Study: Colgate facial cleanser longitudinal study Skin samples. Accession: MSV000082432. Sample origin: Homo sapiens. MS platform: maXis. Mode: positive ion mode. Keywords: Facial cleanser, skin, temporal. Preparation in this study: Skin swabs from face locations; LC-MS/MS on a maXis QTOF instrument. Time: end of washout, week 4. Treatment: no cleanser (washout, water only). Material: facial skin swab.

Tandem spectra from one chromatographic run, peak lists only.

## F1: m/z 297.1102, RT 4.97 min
```
91.054; 10
97.065; 14
98.069; 11
122.103; 10
142.938; 19
147.076; 8
161.131; 8
180.133; 9
194.102; 8
255.038; 8
257.249; 9
280.234; 9
295.208; 11
297.112; 100
```

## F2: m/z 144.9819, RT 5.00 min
```
98.103; 15
103.956; 41
121.964; 53
122.022; 17
144.981; 100
```

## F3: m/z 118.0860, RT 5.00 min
```
85.943; 3
118.085; 100
```

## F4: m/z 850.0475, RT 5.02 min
```
166.028; 4
245.938; 6
319.933; 7
359.953; 4
431.946; 8
543.976; 5
563.972; 6
564.959; 4
675.977; 15
808.005; 100
809.005; 12
809.052; 5
810.026; 4
850.041; 38
```

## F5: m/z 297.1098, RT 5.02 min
```
95.084; 45
142.938; 55
161.131; 30
163.147; 48
179.107; 32
182.160; 40
234.193; 30
255.246; 32
257.247; 100
263.235; 32
277.218; 66
281.185; 31
295.142; 55
295.190; 38
```

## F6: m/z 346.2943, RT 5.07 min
```
115.085; 15
121.098; 17
169.093; 15
173.121; 18
177.127; 18
209.113; 15
217.194; 18
227.197; 100
228.203; 38
245.031; 15
258.107; 15
263.192; 14
344.262; 19
346.294; 83
```

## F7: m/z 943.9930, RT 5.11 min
```
177.050; 19
279.146; 14
361.104; 15
395.264; 15
453.075; 16
463.173; 16
524.347; 17
528.679; 16
611.028; 14
699.249; 14
708.123; 14
836.494; 17
903.240; 14
943.994; 100
```

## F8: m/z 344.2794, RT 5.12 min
```
85.025; 11
93.071; 11
96.086; 10
105.037; 8
139.103; 10
163.076; 13
183.175; 19
184.186; 8
227.201; 10
240.230; 45
241.237; 12
285.202; 21
301.136; 10
344.284; 100
```

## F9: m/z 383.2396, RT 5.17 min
```
105.047; 9
113.071; 8
129.060; 7
205.160; 7
228.133; 6
254.167; 9
275.081; 8
296.134; 6
323.273; 7
325.196; 6
367.256; 11
381.261; 57
381.303; 9
383.242; 100
```

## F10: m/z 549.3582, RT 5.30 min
```
85.069; 28
133.966; 20
213.126; 25
223.170; 22
245.186; 20
247.119; 19
258.174; 21
279.203; 19
283.167; 26
353.131; 19
431.244; 22
503.338; 18
519.324; 20
549.356; 100
```

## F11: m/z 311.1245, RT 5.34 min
```
115.074; 22
135.078; 17
155.102; 18
165.066; 23
193.165; 28
214.096; 15
240.177; 20
249.267; 17
259.203; 17
263.199; 16
265.261; 23
293.213; 17
295.224; 27
311.124; 100
```

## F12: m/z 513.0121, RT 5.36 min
```
156.075; 14
178.949; 4
206.983; 100
244.222; 4
267.205; 5
282.989; 29
284.992; 11
358.996; 27
360.995; 13
435.007; 34
437.005; 31
438.998; 5
511.014; 10
513.013; 19
```

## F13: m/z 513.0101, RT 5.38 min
```
98.983; 5
109.001; 6
206.981; 100
282.989; 19
284.993; 6
358.999; 22
360.988; 8
435.008; 17
436.020; 4
436.998; 23
438.026; 4
438.999; 8
511.013; 8
513.014; 23
```

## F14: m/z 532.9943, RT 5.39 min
```
206.119; 9
206.980; 18
228.966; 13
282.991; 12
286.959; 44
304.969; 37
306.963; 18
344.999; 12
362.969; 9
380.978; 42
382.969; 16
456.993; 39
458.986; 23
532.996; 100
```

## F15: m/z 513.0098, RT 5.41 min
```
98.982; 13
178.126; 4
206.980; 100
207.982; 4
282.987; 32
283.992; 4
284.992; 5
359.000; 44
360.993; 17
435.005; 20
436.005; 17
437.004; 31
439.000; 5
511.009; 17
```

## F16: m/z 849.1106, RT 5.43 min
```
228.964; 5
288.953; 4
304.970; 11
380.980; 16
382.977; 7
456.988; 10
458.984; 14
460.976; 4
532.994; 61
533.999; 11
534.992; 100
535.996; 15
536.987; 40
807.995; 21
```

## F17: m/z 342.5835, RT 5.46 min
```
105.032; 100
106.037; 6
149.059; 76
150.062; 7
163.076; 4
176.993; 5
200.982; 3
212.980; 5
238.999; 15
265.017; 8
281.028; 6
283.024; 67
284.027; 13
285.022; 6
```

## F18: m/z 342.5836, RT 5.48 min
```
105.033; 4
107.070; 5
125.099; 4
163.072; 7
225.221; 4
240.232; 10
241.231; 3
278.283; 17
290.278; 6
291.268; 6
306.278; 9
308.294; 100
309.293; 8
326.306; 36
```

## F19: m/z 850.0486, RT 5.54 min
```
167.111; 4
227.931; 5
245.939; 4
248.916; 6
319.937; 6
359.944; 4
385.168; 8
515.952; 6
543.952; 5
675.980; 8
676.987; 4
807.998; 100
809.010; 11
850.046; 24
```

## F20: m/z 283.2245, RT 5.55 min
```
83.083; 17
125.130; 12
137.134; 13
139.108; 10
185.178; 8
189.161; 10
210.080; 12
215.180; 7
226.150; 9
231.170; 10
243.241; 9
264.261; 10
266.169; 6
283.225; 100
```

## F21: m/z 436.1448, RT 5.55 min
```
125.095; 38
148.105; 35
149.058; 30
158.108; 32
161.132; 46
165.092; 29
187.143; 27
251.168; 28
333.171; 97
334.173; 72
336.208; 29
395.112; 64
413.130; 100
415.114; 35
```

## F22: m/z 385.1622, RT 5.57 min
```
115.085; 5
151.091; 7
159.078; 54
193.149; 6
211.210; 6
228.235; 9
267.225; 5
282.273; 11
326.997; 5
348.307; 6
369.274; 70
370.275; 10
372.183; 6
385.158; 100
```

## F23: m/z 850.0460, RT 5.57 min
```
318.926; 5
348.310; 5
359.956; 6
370.297; 5
385.163; 19
387.240; 5
418.331; 5
460.980; 6
489.286; 6
635.969; 5
675.984; 20
807.998; 100
809.001; 9
850.056; 34
```

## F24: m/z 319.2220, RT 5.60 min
```
88.074; 14
147.115; 13
189.107; 17
191.102; 18
198.087; 16
221.076; 14
243.176; 12
249.227; 14
278.102; 24
303.194; 15
317.210; 37
317.292; 16
317.321; 13
319.224; 100
```

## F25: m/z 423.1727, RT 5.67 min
```
125.091; 19
229.202; 19
273.169; 24
320.294; 100
321.295; 51
327.250; 77
334.290; 19
343.211; 32
361.208; 15
365.233; 17
404.266; 17
407.208; 90
416.206; 29
421.215; 26
```

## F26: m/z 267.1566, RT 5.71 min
```
111.116; 8
147.117; 6
148.085; 6
153.125; 4
185.158; 8
189.041; 7
189.108; 5
209.116; 6
238.964; 7
249.148; 8
249.179; 8
251.202; 15
267.156; 100
```

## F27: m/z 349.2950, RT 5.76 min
```
89.063; 73
97.062; 58
97.096; 73
155.180; 57
195.136; 72
237.225; 74
239.125; 63
243.232; 55
253.120; 67
255.238; 62
256.245; 100
293.174; 65
330.184; 71
347.226; 57
```

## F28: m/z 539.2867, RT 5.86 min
```
99.046; 15
139.077; 8
161.129; 11
185.130; 10
227.125; 10
272.231; 11
279.198; 9
293.168; 9
337.117; 9
347.115; 9
367.144; 9
459.333; 100
460.332; 47
461.354; 20
```

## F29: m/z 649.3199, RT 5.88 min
```
133.085; 2
177.113; 2
178.115; 1
243.233; 5
297.237; 6
375.202; 1
377.199; 3
529.371; 17
530.406; 2
531.378; 2
569.423; 11
570.433; 5
571.423; 1
649.320; 100
```

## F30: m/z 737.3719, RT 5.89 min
```
200.211; 2
283.174; 2
381.166; 3
399.180; 10
399.266; 2
617.426; 7
618.420; 4
635.427; 3
636.435; 4
637.437; 5
657.471; 6
658.477; 5
735.411; 2
737.372; 100
```

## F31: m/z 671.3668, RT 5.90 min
```
95.087; 5
159.083; 4
211.205; 16
293.208; 6
337.118; 3
339.120; 3
348.215; 4
381.190; 4
399.173; 5
399.985; 3
461.339; 4
591.405; 100
592.409; 36
593.416; 7
```

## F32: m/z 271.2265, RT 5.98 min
```
95.082; 24
97.064; 29
113.093; 29
123.115; 48
138.094; 24
141.093; 23
157.122; 16
180.065; 17
217.193; 100
251.193; 20
253.146; 25
255.124; 39
255.737; 9
```

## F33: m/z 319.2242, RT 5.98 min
```
95.048; 11
95.084; 7
116.105; 7
120.959; 11
151.100; 6
193.120; 6
199.133; 5
229.154; 7
251.094; 9
261.177; 6
281.305; 5
301.215; 15
317.139; 9
319.223; 100
```

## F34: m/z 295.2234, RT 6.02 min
```
121.094; 5
125.099; 5
153.086; 4
159.120; 4
163.145; 9
177.165; 7
181.156; 6
255.234; 19
256.227; 5
259.203; 6
275.198; 4
277.219; 16
293.210; 6
295.224; 100
```

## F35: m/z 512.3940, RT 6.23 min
```
89.057; 8
123.116; 18
133.080; 8
199.126; 11
209.118; 7
240.228; 8
244.172; 8
247.161; 9
255.227; 25
293.204; 8
312.286; 100
313.292; 19
339.284; 39
510.329; 9
```

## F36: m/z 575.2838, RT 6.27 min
```
89.059; 32
177.108; 21
307.225; 39
317.157; 22
317.199; 20
321.161; 22
327.196; 35
332.292; 27
433.959; 19
495.388; 95
496.388; 20
573.307; 28
573.397; 22
575.289; 100
```

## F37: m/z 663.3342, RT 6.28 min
```
127.149; 1
133.084; 2
237.220; 1
239.086; 2
349.239; 1
350.237; 2
366.134; 1
491.304; 1
543.385; 11
544.389; 3
545.391; 2
583.433; 2
661.452; 2
663.336; 100
```

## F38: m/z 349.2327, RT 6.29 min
```
95.085; 10
123.114; 10
145.099; 7
147.111; 8
183.064; 10
191.073; 8
243.231; 10
261.224; 8
268.056; 8
279.206; 11
285.250; 7
298.015; 7
311.179; 8
349.232; 100
```

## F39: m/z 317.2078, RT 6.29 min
```
107.071; 38
123.079; 31
149.044; 23
161.135; 32
183.128; 28
189.093; 55
209.158; 32
245.231; 37
258.146; 26
263.819; 17
275.158; 25
301.215; 33
317.205; 100
```

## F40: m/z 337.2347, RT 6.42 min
```
85.099; 8
99.116; 7
107.085; 6
127.146; 7
207.129; 8
214.129; 6
243.178; 8
257.188; 6
276.889; 7
277.104; 7
277.142; 6
291.194; 14
303.121; 6
337.231; 100
```

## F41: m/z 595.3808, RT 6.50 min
```
183.102; 3
189.161; 3
230.108; 5
237.154; 3
250.117; 3
265.136; 4
293.194; 3
298.243; 3
307.191; 3
337.238; 3
497.258; 3
593.323; 10
593.400; 3
595.380; 100
```

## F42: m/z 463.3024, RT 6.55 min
```
89.060; 6
99.119; 4
166.086; 3
205.191; 3
243.132; 3
259.111; 3
332.261; 3
377.188; 3
377.205; 4
378.223; 3
424.191; 3
443.306; 3
461.292; 8
463.301; 100
```

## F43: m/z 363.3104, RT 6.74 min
```
89.062; 8
133.085; 25
137.128; 7
167.108; 8
177.111; 8
195.120; 51
217.126; 7
223.138; 7
239.236; 7
245.045; 7
321.242; 9
361.237; 9
361.267; 19
363.306; 100
```

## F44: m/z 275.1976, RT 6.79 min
```
105.068; 71
117.089; 78
157.100; 63
164.046; 100
192.180; 67
195.116; 27
257.192; 69
```

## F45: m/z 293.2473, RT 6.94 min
```
93.069; 15
95.084; 24
109.100; 13
124.122; 17
165.153; 13
210.161; 14
219.169; 14
243.214; 19
248.111; 11
257.166; 15
261.224; 19
262.226; 12
291.219; 13
293.243; 100
```

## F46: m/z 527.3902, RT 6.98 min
```
138.098; 1
177.114; 1
207.141; 1
233.114; 1
241.193; 1
274.154; 1
283.264; 1
293.204; 1
318.203; 2
377.228; 1
445.256; 2
524.828; 2
525.238; 2
527.393; 100
```

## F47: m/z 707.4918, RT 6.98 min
```
135.085; 4
161.137; 3
203.149; 4
210.151; 3
227.083; 3
354.183; 3
364.256; 3
411.194; 6
412.312; 3
579.982; 4
704.436; 3
705.390; 6
705.437; 6
707.492; 100
```

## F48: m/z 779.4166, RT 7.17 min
```
389.235; 3
390.241; 1
441.223; 2
659.469; 8
660.474; 3
675.483; 1
677.472; 1
678.487; 2
679.484; 3
680.494; 1
693.988; 2
699.525; 2
736.035; 1
779.420; 100
```

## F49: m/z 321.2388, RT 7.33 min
```
93.070; 7
99.078; 7
105.072; 21
107.083; 8
161.056; 8
161.136; 13
163.112; 10
167.149; 11
177.164; 6
179.143; 9
249.221; 14
259.206; 15
277.215; 72
321.237; 100
```

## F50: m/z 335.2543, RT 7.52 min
```
81.073; 6
105.070; 4
181.123; 6
187.146; 2
255.116; 3
272.086; 2
273.151; 3
290.188; 5
291.217; 3
301.175; 3
305.217; 3
325.209; 4
333.241; 4
335.254; 100
```

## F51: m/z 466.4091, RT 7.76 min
```
89.057; 6
133.082; 7
191.105; 7
195.104; 5
195.137; 6
239.150; 11
255.210; 5
313.274; 5
368.358; 6
405.355; 8
406.363; 5
449.380; 100
450.386; 23
466.410; 18
```

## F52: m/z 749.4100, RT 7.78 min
```
177.122; 1
239.086; 1
351.228; 1
383.317; 2
407.200; 1
421.291; 4
422.295; 1
629.461; 9
630.460; 3
669.522; 6
670.519; 3
747.487; 1
747.520; 2
749.408; 100
```

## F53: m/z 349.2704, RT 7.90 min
```
99.047; 4
105.070; 2
109.095; 4
170.088; 3
267.218; 2
277.220; 4
291.121; 1
306.269; 3
313.243; 4
345.216; 1
347.154; 4
347.176; 3
347.281; 4
349.268; 100
```

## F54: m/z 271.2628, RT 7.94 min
```
95.089; 11
103.071; 10
111.082; 11
178.130; 11
188.175; 11
197.087; 11
197.122; 15
197.218; 7
215.050; 6
233.223; 6
253.150; 12
255.160; 7
271.265; 100
```

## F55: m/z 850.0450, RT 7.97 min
```
165.088; 6
337.968; 6
391.935; 8
431.959; 6
441.254; 11
537.348; 6
563.956; 6
655.970; 6
675.982; 7
808.000; 100
809.003; 25
846.586; 6
847.667; 6
850.047; 23
```

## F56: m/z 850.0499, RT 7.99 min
```
175.989; 8
227.930; 10
281.143; 8
337.102; 12
471.961; 10
547.994; 11
563.976; 13
675.980; 22
695.982; 9
807.999; 100
809.018; 17
810.011; 7
847.572; 8
850.060; 25
```

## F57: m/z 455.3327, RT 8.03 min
```
227.123; 12
253.139; 13
281.059; 9
283.120; 13
312.208; 11
329.137; 9
395.218; 28
398.342; 9
427.359; 9
437.346; 11
439.355; 9
453.254; 9
453.328; 79
455.334; 100
```

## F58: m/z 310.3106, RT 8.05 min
```
99.048; 11
111.113; 11
113.095; 10
117.088; 11
125.097; 16
143.105; 9
155.112; 12
181.056; 12
209.148; 9
239.133; 9
253.144; 12
270.280; 12
308.335; 9
310.314; 100
```

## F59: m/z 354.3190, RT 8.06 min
```
83.089; 22
127.091; 39
137.130; 27
149.100; 28
195.064; 20
205.124; 20
223.101; 19
237.224; 19
289.245; 19
312.247; 22
313.296; 50
314.291; 20
331.302; 72
354.315; 100
```

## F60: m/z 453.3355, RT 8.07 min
```
101.055; 33
141.097; 29
166.128; 37
169.081; 31
187.148; 42
219.148; 35
234.182; 39
307.264; 29
320.274; 34
382.191; 30
395.223; 32
397.329; 30
451.338; 64
453.341; 100
```

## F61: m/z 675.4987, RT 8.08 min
```
185.132; 3
190.123; 2
211.130; 2
245.140; 2
247.121; 3
263.198; 3
281.114; 2
288.265; 2
333.166; 3
369.200; 2
390.207; 3
507.387; 3
673.444; 12
675.500; 100
```

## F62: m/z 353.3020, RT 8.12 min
```
123.013; 16
126.156; 17
131.088; 19
147.083; 16
239.185; 19
295.129; 19
307.264; 31
313.274; 19
331.301; 59
349.314; 31
351.183; 17
351.219; 22
351.261; 20
353.298; 100
```

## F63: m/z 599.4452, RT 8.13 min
```
152.154; 13
191.104; 17
280.259; 41
285.131; 14
298.269; 20
326.272; 23
340.290; 15
341.283; 12
564.509; 26
582.507; 100
583.514; 71
584.508; 12
597.413; 20
599.451; 66
```

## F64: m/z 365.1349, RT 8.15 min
```
97.066; 10
99.040; 10
115.075; 9
127.148; 9
149.024; 14
167.034; 13
185.155; 10
227.207; 16
235.126; 10
293.251; 16
307.189; 10
331.330; 10
341.232; 14
365.139; 100
```

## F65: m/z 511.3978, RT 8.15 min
```
125.091; 3
137.102; 3
138.099; 3
202.167; 5
226.227; 4
287.202; 3
299.210; 3
307.291; 3
369.274; 3
429.253; 3
508.589; 3
509.384; 9
509.424; 3
511.396; 100
```

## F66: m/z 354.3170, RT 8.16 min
```
114.078; 41
117.070; 80
121.068; 50
143.082; 46
147.085; 45
157.107; 52
183.100; 64
230.149; 39
234.193; 36
265.106; 36
313.290; 36
331.301; 100
335.283; 41
352.172; 43
```

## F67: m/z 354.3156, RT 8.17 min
```
107.050; 23
117.073; 31
118.985; 18
179.100; 32
181.078; 19
223.097; 33
245.219; 25
295.276; 23
308.268; 21
312.328; 32
313.293; 80
331.299; 100
332.307; 51
349.315; 39
```

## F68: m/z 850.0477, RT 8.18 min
```
215.162; 5
237.168; 5
245.937; 7
260.232; 6
266.167; 5
339.938; 5
377.031; 5
447.352; 5
452.226; 5
675.984; 12
808.003; 100
809.007; 27
847.579; 11
850.042; 32
```

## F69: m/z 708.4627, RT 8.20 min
```
133.087; 3
270.191; 4
289.159; 6
301.153; 3
305.161; 4
311.214; 4
333.191; 4
359.277; 4
485.354; 4
705.448; 4
705.490; 4
705.981; 5
706.487; 18
708.465; 100
```

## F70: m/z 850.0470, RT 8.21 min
```
97.068; 6
187.151; 7
191.129; 7
285.218; 7
299.927; 8
430.944; 7
431.953; 8
551.398; 7
675.963; 9
807.994; 100
809.003; 11
809.990; 8
847.526; 9
847.609; 6
```

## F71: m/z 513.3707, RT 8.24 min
```
97.063; 4
208.100; 5
227.209; 4
233.214; 5
258.248; 4
267.282; 4
280.263; 5
297.217; 4
386.269; 4
391.285; 4
510.449; 4
511.355; 6
511.408; 7
513.378; 100
```

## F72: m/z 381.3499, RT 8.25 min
```
95.085; 34
111.122; 16
146.104; 21
151.110; 17
159.111; 28
209.078; 35
241.195; 14
267.111; 16
275.277; 21
356.205; 16
360.203; 14
379.285; 14
379.322; 25
381.346; 100
```

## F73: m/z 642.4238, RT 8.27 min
```
91.058; 6
133.086; 21
161.116; 6
265.168; 6
276.158; 7
345.207; 8
369.248; 7
377.217; 13
447.290; 6
463.244; 7
639.450; 13
639.947; 10
640.475; 9
642.416; 100
```

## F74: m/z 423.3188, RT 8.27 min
```
97.063; 10
111.119; 9
123.115; 9
149.058; 10
159.116; 11
163.147; 15
225.164; 10
236.133; 8
256.240; 13
327.194; 9
382.946; 9
421.215; 10
421.293; 10
423.316; 100
```

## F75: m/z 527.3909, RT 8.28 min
```
119.087; 12
147.062; 10
183.177; 12
211.096; 11
267.207; 11
281.250; 9
282.150; 12
301.004; 14
311.257; 11
323.238; 8
425.334; 8
509.419; 15
525.379; 17
527.389; 100
```

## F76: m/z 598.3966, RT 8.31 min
```
117.090; 17
125.132; 15
133.089; 15
155.114; 13
166.089; 20
171.095; 15
255.125; 17
327.139; 14
419.225; 20
424.390; 16
595.403; 21
596.447; 18
596.503; 14
598.398; 100
```

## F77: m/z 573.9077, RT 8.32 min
```
89.058; 73
117.093; 24
133.088; 80
177.111; 69
221.136; 40
232.128; 43
341.339; 31
377.209; 25
543.379; 33
565.387; 40
565.888; 42
570.344; 37
571.401; 53
573.911; 100
```

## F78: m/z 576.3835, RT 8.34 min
```
87.039; 43
97.100; 35
133.087; 100
187.144; 43
261.141; 37
285.248; 65
295.153; 45
301.141; 35
319.191; 61
325.266; 35
358.284; 55
573.317; 50
573.426; 35
574.407; 49
```

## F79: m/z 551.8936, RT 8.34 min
```
89.059; 34
133.089; 21
177.113; 69
221.136; 17
341.344; 18
415.262; 18
437.249; 23
463.247; 26
525.296; 32
543.379; 47
543.883; 34
549.381; 100
550.386; 71
551.889; 20
```

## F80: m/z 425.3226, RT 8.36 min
```
97.061; 10
107.087; 12
111.042; 15
137.139; 19
152.998; 11
171.086; 9
175.111; 10
175.156; 13
187.141; 9
239.254; 9
257.212; 13
407.369; 14
423.333; 15
425.317; 100
```

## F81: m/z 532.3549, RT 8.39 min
```
143.107; 56
191.128; 55
210.954; 47
221.117; 50
228.064; 48
339.148; 55
377.305; 50
385.113; 57
456.981; 53
475.388; 50
493.407; 73
511.392; 58
529.377; 49
532.356; 100
```

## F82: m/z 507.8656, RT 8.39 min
```
89.058; 85
109.063; 48
127.145; 64
133.087; 100
177.112; 98
208.109; 40
211.167; 43
215.149; 45
226.222; 51
298.275; 57
375.175; 42
467.351; 85
481.258; 64
499.362; 54
```

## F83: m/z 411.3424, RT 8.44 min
```
128.074; 2
156.104; 2
200.165; 2
219.207; 3
223.095; 4
226.211; 6
301.130; 2
310.272; 2
342.152; 3
366.319; 3
373.177; 3
409.326; 6
409.387; 2
411.345; 100
```

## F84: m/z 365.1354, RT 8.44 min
```
115.072; 21
179.066; 25
226.181; 14
228.208; 11
244.772; 4
249.106; 16
269.233; 13
303.213; 23
305.238; 18
345.265; 17
361.708; 8
363.184; 18
365.141; 100
```

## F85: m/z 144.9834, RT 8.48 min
```
103.959; 4
121.968; 100
122.963; 5
123.968; 3
131.960; 15
144.981; 90
```

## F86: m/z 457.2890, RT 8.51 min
```
95.041; 67
97.063; 85
107.086; 100
125.098; 60
191.144; 79
191.188; 59
204.125; 62
205.218; 65
255.129; 71
256.270; 62
297.252; 67
308.143; 65
361.216; 74
439.387; 60
```

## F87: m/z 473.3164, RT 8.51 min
```
119.094; 11
195.135; 13
204.219; 10
249.066; 47
250.071; 13
305.060; 12
305.129; 55
306.142; 11
361.185; 100
362.197; 15
417.252; 58
418.256; 13
471.326; 25
473.313; 95
```

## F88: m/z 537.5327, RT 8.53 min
```
99.037; 4
117.091; 7
169.193; 5
181.083; 5
254.241; 4
281.289; 15
282.274; 100
283.276; 20
284.280; 5
299.305; 21
300.310; 5
519.386; 4
535.443; 5
537.527; 63
```

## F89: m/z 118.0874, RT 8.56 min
```
111.459; 6
118.085; 100
```

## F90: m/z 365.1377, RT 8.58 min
```
83.083; 2
97.064; 3
125.097; 7
127.076; 10
213.006; 6
255.067; 6
292.323; 4
319.195; 5
323.185; 5
335.107; 5
363.139; 4
363.212; 14
363.252; 9
365.133; 100
```

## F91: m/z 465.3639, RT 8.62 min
```
117.099; 74
123.115; 76
133.089; 82
149.099; 59
175.125; 79
178.093; 76
228.044; 67
263.136; 83
311.173; 62
365.200; 59
432.423; 67
450.429; 100
463.308; 80
463.371; 79
```
